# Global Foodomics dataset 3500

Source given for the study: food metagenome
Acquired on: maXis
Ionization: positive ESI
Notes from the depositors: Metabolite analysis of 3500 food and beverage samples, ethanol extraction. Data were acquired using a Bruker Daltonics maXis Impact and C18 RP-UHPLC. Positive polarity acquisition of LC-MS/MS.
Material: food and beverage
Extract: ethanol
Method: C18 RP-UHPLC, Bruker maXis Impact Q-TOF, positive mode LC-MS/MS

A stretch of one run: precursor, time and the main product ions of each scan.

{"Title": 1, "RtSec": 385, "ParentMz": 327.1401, "data": [[268.0706, 100], [296.0662, 90], [314.0758, 30], [240.0767, 17], [109.1002, 12], [133.0626, 11], [215.1053, 10], [297.0706, 10], [269.0791, 10], [107.0840, 10]]}

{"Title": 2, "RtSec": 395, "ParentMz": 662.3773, "data": [[285.1840, 100], [331.1895, 84], [286.1875, 20], [332.1929, 18], [267.1734, 18], [303.1948, 16], [243.1369, 7], [215.1056, 6], [289.1431, 5], [313.1787, 4]]}

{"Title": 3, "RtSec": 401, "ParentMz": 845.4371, "data": [[285.1837, 100], [469.2494, 98], [492.2512, 79], [469.7517, 65], [515.2531, 55], [492.7544, 50], [446.2472, 48], [515.7582, 36], [447.2529, 29], [446.7491, 27]]}

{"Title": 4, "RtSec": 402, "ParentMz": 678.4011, "data": [[353.1715, 100], [285.1837, 53], [331.1893, 40], [307.1665, 14], [286.1869, 11], [332.1924, 9], [267.1733, 9], [303.1940, 8], [371.1821, 5], [243.1364, 3]]}

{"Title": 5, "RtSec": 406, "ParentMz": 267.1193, "data": [[186.2196, 100], [197.0928, 35], [267.1189, 29], [209.0779, 22], [129.0231, 20], [139.0748, 15], [169.0988, 12], [105.0671, 11], [133.0995, 11], [163.1104, 11]]}

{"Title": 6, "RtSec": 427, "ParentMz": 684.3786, "data": [[355.1871, 100], [356.1908, 16], [309.1817, 13], [287.1996, 7], [353.1710, 4], [373.1980, 3]]}

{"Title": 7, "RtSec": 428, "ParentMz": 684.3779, "data": [[355.1868, 100], [356.1909, 15], [309.1811, 14], [287.1992, 8], [353.1665, 4], [373.1969, 3], [310.1861, 2], [205.1209, 2], [191.1065, 2]]}

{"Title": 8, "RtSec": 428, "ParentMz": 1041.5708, "data": [[377.1693, 100], [378.1716, 22], [709.3659, 10], [379.1761, 5], [710.3753, 5]]}

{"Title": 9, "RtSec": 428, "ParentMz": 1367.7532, "data": [[703.3519, 100], [704.3548, 44], [1035.5571, 38], [1036.5549, 31], [721.3607, 17], [705.3589, 11], [1037.5648, 10], [675.3531, 8], [722.3672, 7], [657.3439, 4]]}

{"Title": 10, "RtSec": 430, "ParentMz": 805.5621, "data": [[287.1991, 100], [288.2031, 22], [409.3459, 21], [203.1775, 14], [205.1569, 13], [245.1521, 13], [437.3383, 13], [205.1224, 12], [191.1054, 11], [333.2057, 7]]}

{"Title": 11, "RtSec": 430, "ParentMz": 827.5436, "data": [[355.1870, 100], [495.3449, 91], [496.3479, 32], [356.1895, 23], [451.3546, 8], [353.1692, 6], [123.0405, 6], [237.1076, 5], [209.0747, 5], [309.1822, 5]]}

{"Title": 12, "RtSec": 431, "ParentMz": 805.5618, "data": [[287.1993, 100], [288.2028, 24], [205.1572, 21], [409.3440, 18], [437.3394, 14], [245.1521, 11], [205.1219, 11], [455.3506, 10], [249.1836, 9], [191.1039, 8]]}

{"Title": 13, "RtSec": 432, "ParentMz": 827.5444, "data": [[355.1877, 100], [495.3440, 91], [496.3472, 36], [356.1897, 21], [497.3476, 8], [513.3532, 8], [353.1576, 7], [123.0405, 7], [209.0753, 7], [197.0758, 6]]}

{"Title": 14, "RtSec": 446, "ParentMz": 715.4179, "data": [[369.2017, 100], [370.2081, 19], [137.0552, 18], [123.0395, 18], [209.0758, 17], [181.0817, 13], [323.1910, 12], [237.1088, 10], [311.1460, 10], [197.0763, 10]]}

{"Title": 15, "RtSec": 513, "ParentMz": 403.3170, "data": [[403.3177, 100], [171.1360, 67], [123.0391, 20], [401.2997, 13], [271.1130, 10], [197.0766, 9], [311.2919, 9], [123.0806, 8], [172.1372, 7], [179.0674, 6]]}

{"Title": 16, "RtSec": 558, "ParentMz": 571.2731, "data": [[123.0398, 100], [307.1598, 79], [209.0789, 61], [195.1002, 56], [311.1444, 47], [237.1079, 45], [323.1470, 40], [251.1222, 40], [181.0844, 39], [223.0947, 39]]}

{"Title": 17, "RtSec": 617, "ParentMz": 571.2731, "data": [[123.0406, 100], [237.1090, 66], [197.0768, 60], [295.1513, 51], [137.0558, 48], [181.0821, 47], [209.0782, 46], [311.1435, 44], [267.1192, 39], [253.1028, 37]]}

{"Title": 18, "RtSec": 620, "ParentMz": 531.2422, "data": [[529.4593, 100], [123.0403, 56], [197.0769, 39], [209.0765, 38], [181.0824, 27], [237.1085, 25], [195.0972, 23], [267.1183, 22], [179.0658, 21], [137.0547, 21]]}

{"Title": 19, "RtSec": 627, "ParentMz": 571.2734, "data": [[123.0403, 100], [237.1088, 58], [197.0763, 57], [137.0555, 42], [181.0813, 40], [195.0979, 40], [329.1570, 38], [325.1624, 35], [251.1249, 31], [223.0936, 31]]}

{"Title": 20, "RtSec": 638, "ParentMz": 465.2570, "data": [[210.1012, 100], [408.1926, 51], [211.1082, 45], [123.0391, 39], [237.1091, 31], [254.1519, 29], [407.1885, 28], [277.1410, 25], [195.0966, 24], [223.0893, 23]]}

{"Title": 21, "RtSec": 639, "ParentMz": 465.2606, "data": [[465.2641, 100], [210.1017, 29], [211.1076, 24], [408.1934, 21], [254.1514, 17], [237.1093, 16], [123.0393, 15], [407.1882, 13], [212.1151, 11], [179.0681, 9]]}

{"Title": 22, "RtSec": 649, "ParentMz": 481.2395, "data": [[479.2792, 100], [224.1166, 38], [123.0402, 37], [237.1096, 26], [181.0827, 21], [225.1222, 21], [123.0777, 20], [295.1496, 20], [179.0654, 19], [137.0541, 18]]}

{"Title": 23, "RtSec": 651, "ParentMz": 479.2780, "data": [[479.2788, 100], [225.1252, 25], [224.1179, 22], [123.0404, 14], [422.2109, 12], [181.0844, 12], [226.1329, 12], [254.1525, 10], [237.1079, 10], [421.2048, 10]]}

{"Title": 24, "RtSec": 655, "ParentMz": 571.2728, "data": [[123.0399, 100], [137.0566, 65], [209.0766, 64], [237.1069, 62], [197.0770, 49], [181.0815, 46], [323.1439, 41], [193.0802, 40], [311.1425, 39], [329.1559, 38]]}

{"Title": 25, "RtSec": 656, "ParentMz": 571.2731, "data": [[123.0398, 100], [195.0972, 77], [137.0568, 74], [197.0760, 68], [181.0825, 68], [237.1069, 67], [251.1268, 60], [267.1175, 51], [121.0610, 49], [311.1458, 47]]}

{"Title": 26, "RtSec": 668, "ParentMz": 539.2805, "data": [[282.2775, 100], [123.0405, 33], [237.1072, 27], [295.1491, 24], [209.0753, 20], [109.0990, 19], [195.0981, 19], [123.0794, 19], [179.0676, 19], [293.1348, 19]]}

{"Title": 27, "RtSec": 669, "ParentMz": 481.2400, "data": [[479.2805, 100], [225.1261, 36], [237.1095, 31], [123.0403, 28], [224.1163, 26], [193.0821, 23], [181.0820, 22], [295.1510, 19], [481.2419, 19], [99.0425, 15]]}

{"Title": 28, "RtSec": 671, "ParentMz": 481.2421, "data": [[479.2776, 100], [224.1171, 49], [123.0404, 41], [237.1083, 38], [193.0812, 29], [235.1287, 28], [254.1514, 24], [137.0574, 24], [225.1236, 24], [181.0826, 23]]}

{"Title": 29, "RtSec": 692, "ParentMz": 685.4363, "data": [[685.4360, 100], [237.1082, 4], [123.0399, 4], [323.1473, 3], [137.0549, 3], [181.0819, 3], [223.0930, 3], [209.0763, 3], [195.0999, 3], [325.1606, 2]]}

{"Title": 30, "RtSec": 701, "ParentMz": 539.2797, "data": [[282.2781, 100], [123.0401, 35], [299.3048, 31], [295.1479, 25], [237.1081, 24], [181.0827, 23], [295.1169, 19], [281.2942, 19], [137.0556, 18], [235.1276, 17]]}
